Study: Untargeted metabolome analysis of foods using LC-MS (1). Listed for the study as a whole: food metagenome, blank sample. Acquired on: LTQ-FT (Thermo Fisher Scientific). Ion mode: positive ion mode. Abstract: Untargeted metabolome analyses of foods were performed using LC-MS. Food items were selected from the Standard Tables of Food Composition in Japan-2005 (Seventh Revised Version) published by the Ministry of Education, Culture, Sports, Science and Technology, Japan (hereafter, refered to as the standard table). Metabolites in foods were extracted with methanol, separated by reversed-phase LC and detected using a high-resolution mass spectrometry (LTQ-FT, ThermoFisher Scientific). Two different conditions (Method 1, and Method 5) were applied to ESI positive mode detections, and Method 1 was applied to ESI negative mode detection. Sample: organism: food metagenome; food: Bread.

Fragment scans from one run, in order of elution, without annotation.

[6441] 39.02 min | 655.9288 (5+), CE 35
- Vs [60-100%]: 631.5122, 789.1570, 793.6331, 921.0093
- S [25-60%]: 625.9644, 915.0068
- M [5-25%]: 635.0984, 691.1765, 740.1600, 791.1141

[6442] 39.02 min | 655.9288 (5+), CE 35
- Vs [60-100%]: 631.7617, 789.3856, 793.9980, 921.3871
- S [25-60%]: 626.2620, 635.4897, 915.2379
- M [5-25%]: 647.2227, 691.3372, 791.4781

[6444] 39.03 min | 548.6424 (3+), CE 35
- Vs [60-100%]: 699.5409
- S [25-60%]: 428.4321, 700.1436
- M [5-25%]: 518.4725, 527.5181, 609.0239, 641.9673, 655.5048, 718.1715, 746.7784

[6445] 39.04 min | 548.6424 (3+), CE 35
- Vs [60-100%]: 699.4852, 700.1119
- S [25-60%]: 428.3285
- M [5-25%]: 246.9811, 527.4357, 595.0999, 608.9022, 609.6761, 642.1885, 655.4754

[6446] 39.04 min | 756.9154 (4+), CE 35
- Vs [60-100%]: 715.7726, 930.3699, 954.0270
- S [25-60%]: 698.0757, 817.6682, 887.7779
- M [5-25%]: 730.6097, 1973.5198, 1976.5261, 1999.0621

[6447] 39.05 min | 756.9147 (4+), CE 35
- Vs [60-100%]: 715.8836, 930.4903, 954.1934
- S [25-60%]: 698.0731, 817.7551, 887.7566, 1972.2889
- M [5-25%]: 1985.8650, 1990.5839, 1996.1769

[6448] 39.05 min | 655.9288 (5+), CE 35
- Vs [60-100%]: 626.0103, 631.5631, 789.2177, 793.6761, 921.0954
- S [25-60%]: 915.0756, 1935.9432, 1999.4938
- M [5-25%]: 635.2707, 646.9860

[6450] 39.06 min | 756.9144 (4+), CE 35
- Vs [60-100%]: 715.7087, 930.3994, 954.0213
- S [25-60%]: 697.9424, 817.6008, 887.7689, 1956.7386
- M [5-25%]: 1909.5663, 1966.0590, 1998.3928

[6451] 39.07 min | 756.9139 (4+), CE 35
- Vs [60-100%]: 715.9726, 930.4238, 954.1613
- S [25-60%]: 698.2169, 817.8809, 887.8330
- M [5-25%]: 575.3733, 931.1339
- W [0-5%]: 924.4838, 1999.7955

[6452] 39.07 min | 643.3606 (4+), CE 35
- Vs [60-100%]: 749.5361, 787.1815
- S [25-60%]: 590.7259
- M [5-25%]: 562.5858, 1994.0070, 1997.4481
- W [0-5%]: 212.9915, 743.5003, 781.0954, 820.0756

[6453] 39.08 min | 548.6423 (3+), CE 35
- Vs [60-100%]: 699.7045
- S [25-60%]: 428.3569
- M [5-25%]: 247.0214, 527.4255, 608.8886, 609.5984, 642.2014, 655.4728, 690.7124, 700.5912

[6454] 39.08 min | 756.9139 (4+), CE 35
- Vs [60-100%]: 1966.9700
- S [25-60%]: 1959.0028, 1983.9459
- M [5-25%]: 747.5121, 793.5877, 805.6290, 921.7491, 1980.7424, 1992.0680, 1995.6444

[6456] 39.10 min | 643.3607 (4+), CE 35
- Vs [60-100%]: 749.4871, 787.1653
- S [25-60%]: 590.6840
- M [5-25%]: 562.5596
- W [0-5%]: 213.0508, 750.3710, 820.1624, 1930.5197, 1977.5950, 1978.9983

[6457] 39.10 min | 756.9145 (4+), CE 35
- Vs [60-100%]: 715.7711, 930.3762
- S [25-60%]: 698.0458, 817.7116, 887.6275, 954.0195, 1999.5789
- M [5-25%]: 1957.1234, 1969.5695, 1995.8650

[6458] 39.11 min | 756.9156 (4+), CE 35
- Vs [60-100%]: 715.8966, 930.5991, 954.2006
- S [25-60%]: 698.1432, 817.7775, 887.8276, 1952.8480
- M [5-25%]: 711.4413, 912.2774, 1954.6477

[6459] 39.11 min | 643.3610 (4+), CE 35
- Vs [60-100%]: 749.5689, 787.0675
- S [25-60%]: 590.7496, 787.7071
- M [5-25%]: 562.5125, 781.2418, 820.3441
- W [0-5%]: 213.0861, 717.2718, 1964.5736

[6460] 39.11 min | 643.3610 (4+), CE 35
- Vs [60-100%]: 749.4402, 787.1280
- S [25-60%]: 590.6606
- M [5-25%]: 562.2480
- W [0-5%]: 781.0102, 820.2286, 1948.2849, 1962.2902, 1972.3562, 1982.8202

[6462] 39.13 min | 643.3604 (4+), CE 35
- Vs [60-100%]: 749.4669, 787.2162
- S [25-60%]: 590.7059
- M [5-25%]: 562.4259
- W [0-5%]: 213.0929, 550.8348, 750.3444, 781.0968, 820.3504

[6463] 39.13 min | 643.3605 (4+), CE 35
- Vs [60-100%]: 749.4496, 787.1241
- S [25-60%]: 590.6050
- M [5-25%]: 562.4573, 781.1464, 820.1493
- W [0-5%]: 550.8647, 825.8000

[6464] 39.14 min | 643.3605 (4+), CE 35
- Vs [60-100%]: 749.5924, 787.3026
- S [25-60%]: 590.7250
- M [5-25%]: 786.6763
- W [0-5%]: 213.0373, 562.3899, 781.1959, 819.9661, 820.6332, 1996.6677

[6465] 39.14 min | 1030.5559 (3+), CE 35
- Vs [60-100%]: 1253.8264, 1408.3676
- S [25-60%]: 1017.7026, 1270.1875
- M [5-25%]: 584.3790, 963.1752, 1165.5897, 1472.3557, 1954.3953, 1996.6566

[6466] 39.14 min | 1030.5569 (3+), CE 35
- Vs [60-100%]: 1253.9287
- S [25-60%]: 1408.1896, 1408.8046
- M [5-25%]: 551.5471, 584.4419, 963.2673, 1017.6798, 1270.3850, 1358.9734, 1472.6196

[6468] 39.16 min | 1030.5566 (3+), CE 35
- Vs [60-100%]: 1253.8544, 1408.3328
- S [25-60%]: 1017.6433
- M [5-25%]: 551.5729, 584.3898, 963.2258, 1165.6791, 1270.0707, 1358.8334, 1472.3265

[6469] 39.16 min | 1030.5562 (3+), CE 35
- Vs [60-100%]: 1253.6914, 1408.5076
- S [25-60%]: 1017.6818, 1254.4163, 1270.3561, 1472.5327
- M [5-25%]: 584.3923, 963.1515, 1165.5187, 1358.7028

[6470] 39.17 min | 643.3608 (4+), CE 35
- Vs [60-100%]: 787.2690
- S [25-60%]: 590.7510, 749.3073, 749.9202
- M [5-25%]: 562.3925, 781.3425, 820.3958
- W [0-5%]: 213.0975, 1952.9176, 1995.5421

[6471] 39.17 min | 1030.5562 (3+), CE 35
- Vs [60-100%]: 1253.5660, 1408.3104, 1963.2913, 1970.5128, 1999.3582
- S [25-60%]: 1003.4395, 1011.8547, 1017.8011, 1130.9424, 1472.6810

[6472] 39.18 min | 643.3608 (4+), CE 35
- Vs [60-100%]: 749.4193, 787.1071
- S [25-60%]: 590.6020
- M [5-25%]: 562.3991
- W [0-5%]: 550.7911, 717.0491, 819.9790, 1891.3287, 1999.1635

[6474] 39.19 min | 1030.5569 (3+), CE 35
- Vs [60-100%]: 1253.8352, 1408.4142
- S [25-60%]: 1017.6250, 1472.3610
- M [5-25%]: 551.4884, 584.3605, 963.1614, 1165.5930, 1270.0388, 1951.7760

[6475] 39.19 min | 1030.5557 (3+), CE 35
- Vs [60-100%]: 1253.9233, 1408.5577
- S [25-60%]: 1270.4221, 1472.7048
- M [5-25%]: 551.5337, 584.3805, 963.2563, 1017.6727, 1358.7528, 1978.1974

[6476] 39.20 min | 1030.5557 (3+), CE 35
- Vs [60-100%]: 1253.6776, 1994.6249
- S [25-60%]: 1017.7220, 1408.2408, 1921.3844, 1961.1327, 1984.8279, 1989.6705
- M [5-25%]: 1920.7419, 1964.0807

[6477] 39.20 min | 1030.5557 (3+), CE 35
- Vs [60-100%]: 1254.3284, 1408.6747
- S [25-60%]: 1409.3390
- M [5-25%]: 584.4027, 1017.6481, 1018.6852, 1253.6636, 1270.3918, 1359.3890, 1472.6926

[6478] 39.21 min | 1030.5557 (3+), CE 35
- Vs [60-100%]: 1254.7688, 1409.0829
- S [25-60%]: 1254.0798, 1473.0789
- M [5-25%]: 584.3776, 963.5244, 1017.6697, 1018.7130, 1271.1199, 1409.8491

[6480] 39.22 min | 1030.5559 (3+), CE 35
- Vs [60-100%]: 1978.8352
- S [25-60%]: 1962.7454, 1964.9749
- M [5-25%]: 1408.3395, 1939.1337, 1947.7006, 1972.8362, 1977.2960, 1985.2625, 1999.8505

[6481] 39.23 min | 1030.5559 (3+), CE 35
- Vs [60-100%]: 1254.1064, 1408.9808
- M [5-25%]: 584.4764, 963.4253, 1017.7148, 1018.7539, 1254.8259, 1270.4349, 1359.3517, 1472.7439

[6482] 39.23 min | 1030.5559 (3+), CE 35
- Vs [60-100%]: 1254.4778, 1409.3752
- M [5-25%]: 584.3053, 1017.6382, 1018.6995, 1255.3073, 1270.9746, 1359.4098, 1408.7159, 1473.5289

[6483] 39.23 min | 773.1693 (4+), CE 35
- Vs [60-100%]: 836.4827, 1974.7726
- S [25-60%]: 741.4986, 758.6129, 963.1917, 982.0602, 1253.7701, 1949.4417, 1951.8674, 1967.0748

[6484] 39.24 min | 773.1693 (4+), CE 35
- Vs [60-100%]: 836.3333
- S [25-60%]: 939.4166, 963.3283, 1253.9557
- M [5-25%]: 509.5117, 584.3890, 837.0714, 981.7974, 1982.4813, 1987.7307

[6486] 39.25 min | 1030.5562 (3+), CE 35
- Vs [60-100%]: 1254.1215
- S [25-60%]: 1408.9926
- M [5-25%]: 584.3934, 963.4336, 1017.6429, 1018.6479, 1270.6195, 1359.1906, 1408.3260, 1472.7229

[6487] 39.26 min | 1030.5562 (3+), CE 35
- Vs [60-100%]: 1254.6063, 1409.5128
- S [25-60%]: 1473.1732, 1996.9872
- M [5-25%]: 584.3756, 1018.6851, 1253.8135, 1255.4210, 1271.2075, 1408.8176

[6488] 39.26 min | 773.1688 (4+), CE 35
- Vs [60-100%]: 836.3355
- S [25-60%]: 939.3373, 1253.9901
- M [5-25%]: 509.3776, 584.3683, 963.1667, 982.2470, 1977.3444, 1987.7589, 1995.4939

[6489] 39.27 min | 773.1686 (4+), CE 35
- Vs [60-100%]: 836.2288, 1937.7545, 1951.9553, 1972.5769
- S [25-60%]: 584.4138, 939.2234, 1253.7137, 1990.9952
- M [5-25%]: 742.6714, 963.2206

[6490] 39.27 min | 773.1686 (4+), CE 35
- Vs [60-100%]: 1920.8464, 1975.7526
- S [25-60%]: 1998.1931
- M [5-25%]: 848.6154, 1746.3715, 1869.5826, 1880.9495, 1961.1459, 1977.9596, 1981.3944

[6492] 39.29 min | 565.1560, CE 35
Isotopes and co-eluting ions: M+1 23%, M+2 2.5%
- Vs [60-100%]: 529.1398, 547.1542
- S [25-60%]: 499.2142, 511.1979
- M [5-25%]: 409.1375, 427.1756, 481.2458
- W [0-5%]: 445.2297, 457.1751, 475.1832

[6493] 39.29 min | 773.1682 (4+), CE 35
- Vs [60-100%]: 1942.3391, 1968.8964
- S [25-60%]: 1961.0055, 1967.5178, 1972.5125, 1997.5135
- M [5-25%]: 732.2441, 836.2242, 963.1040, 1993.7013

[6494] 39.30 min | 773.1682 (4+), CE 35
- Vs [60-100%]: 836.4077, 1253.8809, 1997.3839
- S [25-60%]: 584.3220, 906.4063, 963.4105, 982.2293, 1982.5619, 1983.4452, 1993.2986

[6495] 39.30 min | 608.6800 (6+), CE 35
- Vs [60-100%]: 664.0912, 686.6411
- M [5-25%]: 687.4307, 701.0052, 829.7855, 1903.0983, 1944.0618, 1993.9401
- W [0-5%]: 773.5931, 1989.4122

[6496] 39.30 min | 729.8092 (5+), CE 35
- Vs [60-100%]: 829.7287, 858.0709
- M [5-25%]: 663.8199, 664.4377, 686.5579, 843.0469, 875.8692, 1912.2802, 1982.3861, 1986.4308

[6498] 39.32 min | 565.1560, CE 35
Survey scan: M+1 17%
- Vs [60-100%]: 529.2641, 547.1682
- S [25-60%]: 499.1954, 511.2313
- M [5-25%]: 427.2145, 481.3151
- W [0-5%]: 409.2685, 445.1469, 475.1708

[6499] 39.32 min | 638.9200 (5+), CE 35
- Vs [60-100%]: 886.0789, 1981.8346
- S [25-60%]: 626.2778, 629.9185, 886.7227, 891.9427, 892.6616
- M [5-25%]: 606.2652, 740.5124, 769.3179

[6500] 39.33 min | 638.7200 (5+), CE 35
- Vs [60-100%]: 886.0486, 892.1740
- S [25-60%]: 626.3515, 629.6710, 886.7653, 1992.0116
- M [5-25%]: 244.7408, 769.4963, 863.1328, 1980.7062

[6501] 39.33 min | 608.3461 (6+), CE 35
- Vs [60-100%]: 664.0803, 686.7108
- M [5-25%]: 683.2079, 700.8695, 829.6871, 1927.5226, 1991.6605, 1992.2948
- W [0-5%]: 650.3769, 760.0511

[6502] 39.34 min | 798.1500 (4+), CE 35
- Vs [60-100%]: 787.3255, 983.2222, 992.9431, 1031.8602
- S [25-60%]: 737.9279, 744.7217, 782.7825, 786.6479, 977.1904, 992.3270

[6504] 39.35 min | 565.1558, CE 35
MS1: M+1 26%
- Vs [60-100%]: 529.1623, 547.1576
- S [25-60%]: 427.1347, 511.1523
- M [5-25%]: 481.3012, 499.1926
- W [0-5%]: 409.2844, 445.0970, 475.2839

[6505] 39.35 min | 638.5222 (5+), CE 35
- Vs [60-100%]: 886.1537, 892.1972
- S [25-60%]: 626.2349, 629.5859, 769.6537
- M [5-25%]: 732.6902, 740.3099, 769.0120, 863.0112, 1979.9159

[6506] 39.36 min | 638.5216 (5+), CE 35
- Vs [60-100%]: 886.0334, 892.4581
- S [25-60%]: 626.2075, 629.9579, 740.3015, 769.6575, 886.7234
- M [5-25%]: 244.6870, 669.5109, 863.2773

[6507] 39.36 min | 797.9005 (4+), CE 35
- Vs [60-100%]: 992.9583
- S [25-60%]: 738.0193, 769.3600, 773.7194, 787.1076, 787.7404, 982.7259, 983.6525, 1031.7103, 1987.3523

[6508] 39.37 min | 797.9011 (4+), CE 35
- Vs [60-100%]: 787.0069, 992.9799
- S [25-60%]: 737.8019, 769.4560, 773.4861, 787.6750, 983.0801, 983.8206, 999.1597, 1031.7163

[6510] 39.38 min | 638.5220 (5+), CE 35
- Vs [60-100%]: 886.1838, 892.2469
- S [25-60%]: 626.2687, 629.8959
- M [5-25%]: 669.4271, 740.3232, 744.9827, 769.3406, 863.3113, 1993.7845

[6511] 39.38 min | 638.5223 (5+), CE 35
- Vs [60-100%]: 886.1187
- S [25-60%]: 626.1470, 629.6578, 891.8088, 892.4500
- M [5-25%]: 669.4047, 740.2410, 769.7740, 863.0945, 1982.2371

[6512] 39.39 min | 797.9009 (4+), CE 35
- Vs [60-100%]: 992.6204
- S [25-60%]: 737.9659, 769.3634, 773.6949, 776.3019, 786.8492, 787.5478, 983.4256, 1031.5675, 1915.2058

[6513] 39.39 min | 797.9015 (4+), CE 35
- Vs [60-100%]: 787.1996, 982.9592, 993.3112, 1978.3246
- S [25-60%]: 769.4146, 773.5385, 986.7642, 992.4805, 1945.8577, 1996.4203

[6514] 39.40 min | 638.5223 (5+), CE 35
- Vs [60-100%]: 886.0187, 892.2195
- S [25-60%]: 626.1772, 629.7409, 740.4608, 743.8410, 769.6504, 781.6202, 886.6480
- M [5-25%]: 744.7947

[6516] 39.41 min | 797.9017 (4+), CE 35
- Vs [60-100%]: 786.9421, 983.4901, 992.7958, 1031.6416, 1955.4750
- S [25-60%]: 737.9112, 744.8087, 773.5560, 787.7147, 982.8029

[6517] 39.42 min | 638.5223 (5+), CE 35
- Vs [60-100%]: 886.0140, 886.6538, 892.2134
- S [25-60%]: 626.1165, 629.7932, 743.9994, 781.7205, 893.0073
- M [5-25%]: 740.2414, 769.4168

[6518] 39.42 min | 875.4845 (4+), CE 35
- Vs [60-100%]: 853.8109, 1018.3288, 1095.3663, 1315.7034
- S [25-60%]: 719.6964, 728.8276, 733.1653, 1316.6639, 1901.0138, 1925.6727

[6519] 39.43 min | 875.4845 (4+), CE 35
- Vs [60-100%]: 1976.7175
- S [25-60%]: 853.4754, 1018.3115, 1315.7904
- M [5-25%]: 729.0557, 822.1392, 854.1105, 1025.2590, 1095.2349, 1991.6218

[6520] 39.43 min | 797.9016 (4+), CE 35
- Vs [60-100%]: 773.6578, 787.4666, 983.3330, 992.5007, 993.4916, 1031.7285
- S [25-60%]: 737.8593, 782.9952, 1881.8123, 1978.5743

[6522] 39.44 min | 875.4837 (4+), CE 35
- Vs [60-100%]: 853.5981, 1967.0419, 1971.0056
- S [25-60%]: 729.1517, 1018.3472, 1315.6926, 1316.6748
- M [5-25%]: 733.1339, 830.9532, 1095.0405

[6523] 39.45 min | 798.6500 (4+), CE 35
- Vs [60-100%]: 787.5334, 992.5500, 993.4113
- S [25-60%]: 737.9960, 769.6943, 774.2176, 786.7076, 983.7342, 1031.5752, 1032.2424

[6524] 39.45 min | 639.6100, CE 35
- Vs [60-100%]: 586.6470, 626.4014, 629.8918
- M [5-25%]: 245.3096, 516.5107, 558.4288, 592.7813, 606.0562, 623.4681, 628.4722

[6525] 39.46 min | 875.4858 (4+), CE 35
- Vs [60-100%]: 853.6591, 1018.6746, 1315.7350, 1930.5250, 1994.2611
- S [25-60%]: 728.9215, 729.6747, 1024.9808, 1095.1357, 1316.7535

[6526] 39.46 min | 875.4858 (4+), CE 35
- Vs [60-100%]: 853.6132, 1018.2991, 1095.2073, 1315.7040, 1984.9408
- S [25-60%]: 729.0104, 831.3079, 1316.6429, 1936.6129, 1989.1080

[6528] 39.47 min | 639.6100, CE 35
- Vs [60-100%]: 586.6152, 629.9537
- S [25-60%]: 626.3797
- M [5-25%]: 244.8649, 516.4124, 545.4973, 558.5259, 606.3356, 622.9504, 628.4949

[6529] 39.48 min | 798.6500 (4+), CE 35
- Vs [60-100%]: 787.5972, 983.2598, 992.5806
- S [25-60%]: 773.6281, 774.4814, 786.7847, 993.3909, 1031.1268, 1031.9729, 1958.5964

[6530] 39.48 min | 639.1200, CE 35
- Vs [60-100%]: 586.4908, 626.3558
- S [25-60%]: 244.7238, 629.5947
- M [5-25%]: 516.5628, 612.2403, 616.1651, 624.0691, 628.0278, 628.7073

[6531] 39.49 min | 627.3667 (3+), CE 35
- Vs [60-100%]: 602.4169, 846.5353
- M [5-25%]: 564.6722, 603.2479, 605.8690, 607.1153, 613.6199, 811.1666, 847.1548
- W [0-5%]: 707.7535

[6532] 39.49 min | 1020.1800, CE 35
- Vs [60-100%]: 999.1815, 1002.1193, 1004.8884, 1008.1592
- S [25-60%]: 997.9727, 1011.4374

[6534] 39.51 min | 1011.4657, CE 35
- Vs [60-100%]: 993.1594
- S [25-60%]: 968.8834, 995.8311, 1000.1375
- M [5-25%]: 937.6672, 973.1211, 986.8057

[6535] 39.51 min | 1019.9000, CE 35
- Vs [60-100%]: 1007.4275, 1008.3547
- S [25-60%]: 986.3884, 1002.4532, 1003.3059, 1009.1121

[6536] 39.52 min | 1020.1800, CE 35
- Vs [60-100%]: 994.6886, 1001.7501, 1008.3370
- S [25-60%]: 959.7837, 976.8077, 987.6956, 1003.5352, 1005.8116, 1007.0830, 1010.8135

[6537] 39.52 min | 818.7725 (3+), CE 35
- Vs [60-100%]: 963.3218, 1130.1953
- S [25-60%]: 999.3657, 1056.3551, 1129.5911
- M [5-25%]: 964.2495, 998.5400, 1057.1351, 1120.8622, 1155.1250

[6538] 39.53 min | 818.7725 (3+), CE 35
- Vs [60-100%]: 963.1362, 1129.7742
- S [25-60%]: 998.6843, 1987.8580
- M [5-25%]: 963.7645, 1056.3033, 1121.1058, 1154.8772, 1933.4117, 1991.6476

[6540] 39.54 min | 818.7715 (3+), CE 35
- Vs [60-100%]: 1129.8740
- S [25-60%]: 963.0261, 963.7446, 998.8707, 1056.3588, 1130.7515
- M [5-25%]: 530.2811, 1057.3202, 1154.9105, 1996.4996

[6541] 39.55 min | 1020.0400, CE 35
- Vs [60-100%]: 1001.9287
- S [25-60%]: 980.2239, 984.8872, 989.6327, 995.4093, 997.0986, 1000.7997, 1003.0430, 1006.3459, 1007.6353

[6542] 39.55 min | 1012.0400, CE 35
- Vs [60-100%]: 990.0913
- S [25-60%]: 974.9756, 994.9388, 1000.4677

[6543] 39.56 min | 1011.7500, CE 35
- Vs [60-100%]: 967.2322, 978.0125, 987.8224, 990.5410, 991.6692, 997.6667
- S [25-60%]: 928.5591, 988.5720, 993.9507, 996.1431

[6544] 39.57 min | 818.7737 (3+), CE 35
- Vs [60-100%]: 1129.9412
- S [25-60%]: 963.3574, 998.9168, 1952.2728
- M [5-25%]: 1056.4363, 1854.6952, 1957.5514, 1981.5289, 1984.9734, 1988.3529

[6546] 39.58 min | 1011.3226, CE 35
- Vs [60-100%]: 976.3815, 978.0504, 997.3137, 998.2584
- S [25-60%]: 986.5093, 999.2478

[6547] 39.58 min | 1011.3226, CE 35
- Vs [60-100%]: 979.4359, 995.8706
- S [25-60%]: 992.8301, 1000.5566, 1001.6588

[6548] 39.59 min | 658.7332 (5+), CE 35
- Vs [60-100%]: 634.4095, 792.9031, 797.2091, 915.2281, 921.1675
- S [25-60%]: 628.9014
- M [5-25%]: 637.8942, 646.5779, 649.8857, 691.2473

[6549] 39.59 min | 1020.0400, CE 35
- Vs [60-100%]: 992.0077, 1001.1423, 1003.0267, 1006.4702
- S [25-60%]: 963.0117, 999.6907, 1008.7112

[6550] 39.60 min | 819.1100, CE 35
- Vs [60-100%]: 785.1951, 786.4802, 808.4075
- S [25-60%]: 530.1946, 797.4914, 800.0712, 801.1931, 804.0982, 805.3995, 807.1400

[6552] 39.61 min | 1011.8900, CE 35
- Vs [60-100%]: 966.8293, 988.7604, 992.1584, 997.5522

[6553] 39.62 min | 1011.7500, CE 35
- Vs [60-100%]: 981.5637, 984.6047, 992.9508, 997.7029, 998.5098
- S [25-60%]: 862.9608, 931.4772, 995.8861

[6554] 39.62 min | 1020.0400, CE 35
- Vs [60-100%]: 1003.5011
- S [25-60%]: 960.3053, 993.2365, 999.9407, 1001.2599, 1002.1185, 1004.5153, 1007.7068
- M [5-25%]: 995.8696, 1008.5195

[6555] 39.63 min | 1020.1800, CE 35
- Vs [60-100%]: 1006.0364, 1008.2759
- S [25-60%]: 988.8225, 998.7537, 1001.2784, 1007.0935, 1009.0024

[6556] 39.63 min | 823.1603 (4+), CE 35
- Vs [60-100%]: 790.3495, 797.2870, 812.7791, 997.2190
- S [25-60%]: 785.9600, 793.0083, 797.9725, 988.2048, 1974.6288, 1982.5221

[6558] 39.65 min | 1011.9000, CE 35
- Vs [60-100%]: 988.6875, 1000.1511
- S [25-60%]: 979.8552, 983.3003, 987.7522, 990.7355

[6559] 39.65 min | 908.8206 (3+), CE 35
- Vs [60-100%]: 1990.2166
- S [25-60%]: 836.2337, 854.5218, 1017.6270, 1042.1409, 1087.7687, 1253.9370
- M [5-25%]: 551.4714, 963.2200, 1989.0057

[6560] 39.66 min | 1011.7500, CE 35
- Vs [60-100%]: 993.5507, 996.8477
- S [25-60%]: 962.3157, 968.9106, 983.7405, 988.1425, 989.1572, 994.7832, 999.1823

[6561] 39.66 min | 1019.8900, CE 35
- Vs [60-100%]: 849.0869, 991.6125, 996.4902, 1000.0515, 1005.7339, 1008.4756, 1009.3142
- S [25-60%]: 1006.7201

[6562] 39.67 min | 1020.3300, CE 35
- Vs [60-100%]: 998.7346, 1005.8699, 1008.5609
- S [25-60%]: 993.5139, 1001.0928

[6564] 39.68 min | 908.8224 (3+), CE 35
- Vs [60-100%]: 854.5244, 1017.7020, 1087.6429, 1253.8430, 1998.0066
- S [25-60%]: 551.4758, 836.3499, 963.3757, 1950.4441, 1979.9744

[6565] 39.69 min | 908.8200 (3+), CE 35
- Vs [60-100%]: 836.3430, 854.5657, 963.2276, 1017.6016, 1087.7515, 1253.7573
- S [25-60%]: 551.4125, 679.1785, 800.3774, 1018.7322

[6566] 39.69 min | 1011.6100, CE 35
- Vs [60-100%]: 995.9268
- S [25-60%]: 886.6643, 957.0291, 977.1355, 981.1420, 983.3673, 984.6277, 989.4557, 993.3887, 998.0321

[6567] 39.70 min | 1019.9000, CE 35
- Vs [60-100%]: 985.4635, 993.1877, 1000.8257, 1006.0085, 1008.1195
- S [25-60%]: 987.5911

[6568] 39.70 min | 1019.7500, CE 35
- Vs [60-100%]: 988.4919, 990.9292, 1008.5378
- S [25-60%]: 802.8810, 816.6204, 947.5865, 991.7002, 993.0433, 995.4603, 1010.0198

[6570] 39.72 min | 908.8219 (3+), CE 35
- Vs [60-100%]: 836.2811, 854.3738, 1017.6521, 1087.6350, 1253.8627, 1941.6549
- S [25-60%]: 551.5184, 679.0521, 800.4201, 963.1241

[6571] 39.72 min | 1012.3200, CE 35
- Vs [60-100%]: 978.9966, 995.2438, 1000.6758
- S [25-60%]: 989.5205, 990.6503, 994.0917, 996.7496, 997.7544, 999.4197

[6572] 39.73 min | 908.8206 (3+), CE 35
- Vs [60-100%]: 1017.6822, 1087.6910, 1988.6949
- S [25-60%]: 551.4937, 836.5323, 854.5526, 890.8898, 963.1797, 1253.8445, 1995.7157

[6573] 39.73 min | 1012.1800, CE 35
- Vs [60-100%]: 995.5798, 998.2314, 999.3903, 1000.5093
- S [25-60%]: 991.7009, 993.5210

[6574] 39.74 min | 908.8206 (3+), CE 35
- Vs [60-100%]: 1923.1495, 1927.7474
- S [25-60%]: 835.8795, 854.4057, 865.4472, 895.4706, 1017.7300, 1038.8743, 1913.2247, 1947.3295

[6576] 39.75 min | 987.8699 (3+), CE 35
- Vs [60-100%]: 1253.7920
- S [25-60%]: 1408.3505, 1920.0765, 1965.9213, 1991.3878, 1992.1031
- M [5-25%]: 939.0680, 1971.6437, 1977.7252, 1984.1691

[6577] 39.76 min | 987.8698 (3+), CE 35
- Vs [60-100%]: 1253.7402, 1254.4650, 1408.5314
- S [25-60%]: 900.1067, 939.3834, 1017.6228, 1359.0048, 1966.2620
- M [5-25%]: 551.4592, 973.1196

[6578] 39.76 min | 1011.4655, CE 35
- Vs [60-100%]: 979.3693, 986.9561, 996.4319, 999.2209
- S [25-60%]: 984.4326, 987.7773, 990.8579, 993.6132, 997.7045

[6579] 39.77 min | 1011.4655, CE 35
- Vs [60-100%]: 993.9049
- S [25-60%]: 942.0427, 967.1699, 977.2212
- M [5-25%]: 792.4789, 878.1060, 980.8119, 989.1196, 992.0321, 994.8843

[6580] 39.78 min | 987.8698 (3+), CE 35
- Vs [60-100%]: 1999.5979
- S [25-60%]: 944.1572, 963.4268, 966.2454, 1047.5439, 1253.8177, 1408.2853, 1852.1254, 1918.3763, 1992.5367

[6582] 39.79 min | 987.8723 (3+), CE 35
- Vs [60-100%]: 1253.7853, 1408.3807
- M [5-25%]: 456.4180, 679.0735, 939.3358, 970.1763, 1017.6426, 1206.0068, 1358.5079, 1982.6906
